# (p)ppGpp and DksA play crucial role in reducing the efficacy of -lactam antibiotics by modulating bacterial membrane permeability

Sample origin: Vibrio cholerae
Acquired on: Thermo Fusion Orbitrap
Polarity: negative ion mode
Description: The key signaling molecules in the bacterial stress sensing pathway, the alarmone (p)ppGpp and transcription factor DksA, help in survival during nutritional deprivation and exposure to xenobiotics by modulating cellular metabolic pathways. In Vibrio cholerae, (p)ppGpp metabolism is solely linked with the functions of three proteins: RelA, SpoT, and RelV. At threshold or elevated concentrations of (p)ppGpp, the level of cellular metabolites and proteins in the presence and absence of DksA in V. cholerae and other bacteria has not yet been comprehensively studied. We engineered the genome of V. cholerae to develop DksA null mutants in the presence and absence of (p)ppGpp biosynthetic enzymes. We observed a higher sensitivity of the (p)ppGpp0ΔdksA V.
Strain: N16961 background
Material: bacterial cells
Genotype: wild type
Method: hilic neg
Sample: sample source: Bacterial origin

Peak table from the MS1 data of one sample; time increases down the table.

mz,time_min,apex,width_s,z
98.9667,1.47,1.4e4,19,-
275.9403,1.47,1.3e4,9,-
232.9505,1.47,1.2e4,11,-
185.0091,1.47,1.0e4,11,-
222.9604,1.47,9.2e3,12,-
199.9782,1.47,9.1e3,9,-
171.9468,1.47,8.4e3,11,-
342.0880,1.47,8.4e3,12,-
187.9418,1.47,7.7e3,9,-
215.0151,1.47,6.6e3,11,-
388.8176,1.47,6.5e3,11,-
191.0575,1.47,6.1e3,7,-
160.9412,1.50,3.9e4,14,-
116.9723,1.50,1.9e4,18,-
133.0505,1.50,1.4e4,14,-
170.9701,1.50,1.3e4,11,-
184.9858,1.50,1.3e4,11,-
673.9655,1.50,1.3e4,18,-
142.0201,1.50,1.3e4,30,-
162.9381,1.50,1.1e4,11,-
292.8377,1.50,1.1e4,12,-
296.0824,1.50,8.0e3,12,-
437.2408,1.50,7.8e3,12,-
118.9693,1.50,6.7e3,16,-
376.7993,1.50,6.4e3,11,-
205.9080,1.50,5.7e3,7,-
85.0041,1.50,5.5e3,14,-
390.8152,1.50,5.1e3,9,-
388.6638,1.50,5.1e3,11,-
212.9807,1.50,5.0e3,7,-
132.9463,1.53,4.9e4,27,-
229.9889,1.53,3.5e4,11,-
118.9181,1.53,3.5e4,23,-
134.0471,1.53,3.0e4,43,-
290.8406,1.53,1.4e4,14,-
176.0386,1.53,1.3e4,19,-
314.8850,1.53,1.0e4,12,-
131.0348,1.53,1.0e4,19,-
137.9178,1.53,1.0e4,14,-
282.8089,1.53,9.4e3,12,-
687.9807,1.53,9.2e3,21,-
310.8982,1.53,8.9e3,11,-
167.8774,1.53,8.4e3,30,-
169.8771,1.53,8.0e3,25,-
398.8465,1.53,7.6e3,11,-
346.9283,1.53,7.3e3,32,-
310.8039,1.53,7.1e3,11,-
172.9579,1.53,7.0e3,9,-
137.0243,1.56,3.4e4,12,-
120.9276,1.56,2.6e4,16,-
158.9950,1.56,1.2e4,37,-
121.0405,1.56,1.1e4,18,-
324.9138,1.56,1.1e4,11,-
273.9788,1.56,9.8e3,9,-
314.7311,1.56,9.3e3,11,-
317.0992,1.56,8.2e3,9,-
220.9989,1.56,7.6e3,9,-
384.7365,1.56,7.3e3,11,-
302.8668,1.56,7.1e3,11,-
254.9680,1.56,6.7e3,14,-
700.9889,1.56,6.3e3,12,-
248.1739,1.56,5.6e3,19,-
356.7415,1.56,5.3e3,9,-
308.8066,1.56,5.2e3,11,-
125.0355,1.59,3.8e4,12,-
99.9256,1.59,2.9e4,41,-
114.9339,1.59,2.8e4,19,-
102.9567,1.59,2.4e4,14,-
673.4636,1.59,2.0e4,18,-
118.9267,1.59,1.8e4,16,-
134.9432,1.59,1.7e4,25,-
300.8693,1.59,1.5e4,14,-
174.0230,1.59,1.2e4,19,-
109.0406,1.59,1.2e4,41,-
266.7960,1.59,1.2e4,12,-
276.8248,1.59,1.1e4,12,-
280.8117,1.59,9.1e3,12,-
104.9537,1.59,8.0e3,11,-
160.9113,1.59,7.7e3,16,-
342.7259,1.59,7.3e3,11,-
366.7706,1.59,7.3e3,11,-
177.9030,1.59,7.0e3,14,-
240.9523,1.59,6.8e3,14,-
108.0215,1.59,6.2e3,25,-
312.7338,1.59,5.6e3,11,-
241.0831,1.62,3.6e4,14,-
135.9208,1.62,3.0e4,14,-
190.8611,1.62,1.6e4,14,-
268.7933,1.62,1.3e4,9,-
213.8798,1.62,1.3e4,18,-
160.9355,1.62,1.1e4,19,-
287.0886,1.62,1.1e4,7,-
261.8926,1.62,1.0e4,7,-
278.8222,1.62,8.9e3,12,-
146.9658,1.62,8.9e3,11,-
340.7287,1.62,5.6e3,9,-
276.8640,1.62,5.2e3,11,-
96.9696,1.65,3.8e4,21,-
466.5852,1.65,3.6e4,7,-
259.8163,1.65,3.5e4,7,-
119.9468,1.65,3.0e4,12,-
540.5182,1.65,2.8e4,9,-
138.0559,1.65,2.5e4,19,-
390.6554,1.65,2.2e4,9,-
538.5205,1.65,2.2e4,7,-
468.5827,1.65,2.1e4,9,-
87.0450,1.65,2.0e4,32,-
614.4508,1.65,1.9e4,9,-
616.4482,1.65,1.9e4,9,-
690.3805,1.65,1.8e4,9,-
542.5152,1.65,1.8e4,9,-
688.3835,1.65,1.7e4,7,-
301.1044,1.65,1.5e4,12,-
394.6501,1.65,1.5e4,7,-
201.8020,1.65,1.4e4,9,-
219.8455,1.65,1.2e4,11,-
988.1088,1.65,1.2e4,7,-
986.1107,1.65,1.2e4,11,-
157.8625,1.65,1.1e4,7,-
544.5127,1.65,1.1e4,7,-
990.1058,1.65,1.1e4,9,-
618.4452,1.65,1.1e4,9,-
686.9732,1.65,1.1e4,19,-
612.4537,1.65,1.1e4,12,-
121.9439,1.65,1.1e4,12,-
692.3781,1.65,1.0e4,12,-
500.6594,1.65,1.0e4,9,-
686.3868,1.65,1.0e4,9,-
764.3138,1.65,1.0e4,12,-
388.6583,1.65,1.0e4,9,-
672.4107,1.65,9.4e3,9,-
154.8686,1.65,9.3e3,9,-
984.1150,1.65,9.0e3,12,-
123.9019,1.65,8.7e3,23,-
300.7491,1.65,8.1e3,14,-
766.3106,1.65,5.7e3,14,-
88.0402,1.65,5.2e3,16,-
318.7202,1.68,4.4e4,9,-
410.6242,1.68,3.9e4,9,-
554.4949,1.68,3.8e4,7,-
558.4893,1.68,3.8e4,11,-
332.0592,1.68,3.2e4,23,-
314.7260,1.68,3.2e4,9,-
242.7903,1.68,3.2e4,9,-
630.4248,1.68,2.8e4,9,-
404.6325,1.68,2.8e4,7,-
262.7589,1.68,2.5e4,9,-
392.6529,1.68,2.5e4,9,-
632.4219,1.68,2.5e4,9,-
560.4867,1.68,2.4e4,7,-
706.3547,1.68,2.4e4,9,-
464.5879,1.68,2.3e4,9,-
478.5651,1.68,2.1e4,9,-
628.4276,1.68,2.0e4,9,-
704.3576,1.68,2.0e4,9,-
486.5540,1.68,1.9e4,11,-
320.7173,1.68,1.8e4,9,-
240.7932,1.68,1.7e4,12,-
138.8899,1.68,1.7e4,16,-
170.9968,1.68,1.7e4,14,-
216.8539,1.68,1.7e4,5,-
244.7875,1.68,1.7e4,9,-
708.3518,1.68,1.6e4,11,-
412.6217,1.68,1.5e4,11,-
338.6889,1.68,1.5e4,7,-
634.4193,1.68,1.4e4,11,-
113.0242,1.68,1.3e4,30,-
702.3602,1.68,1.3e4,9,-
780.2869,1.68,1.2e4,9,-
188.0564,1.68,1.1e4,12,-
161.8422,1.68,1.1e4,12,-
158.8466,1.68,1.0e4,37,-
552.4975,1.68,9.1e3,7,-
710.3494,1.68,9.1e3,9,-
181.0506,1.68,8.3e3,30,-
158.9117,1.68,8.1e3,19,-
134.8660,1.68,7.8e3,21,-
782.2847,1.68,7.4e3,14,-
192.9586,1.68,7.4e3,19,-
118.0409,1.68,6.5e3,18,-
488.5516,1.68,6.5e3,9,-
136.8630,1.68,6.2e3,16,-
257.2399,1.68,5.9e3,18,-
645.4506,1.68,5.8e3,18,-
348.9253,1.68,5.0e3,21,-
164.8361,1.71,4.3e4,18,-
100.9334,1.71,4.3e4,7,-
161.0090,1.71,4.2e4,23,-
144.9233,1.71,3.6e4,7,-
222.9681,1.71,3.4e4,16,-
208.9346,1.71,2.9e4,12,-
166.8348,1.71,2.9e4,14,-
186.8285,1.71,2.8e4,12,-
164.8379,1.71,2.3e4,14,-
128.8920,1.71,2.3e4,12,-
166.8365,1.71,2.0e4,11,-
166.9837,1.71,2.0e4,19,-
166.8605,1.71,1.5e4,9,-
168.8575,1.71,1.5e4,11,-
195.9058,1.71,1.4e4,12,-
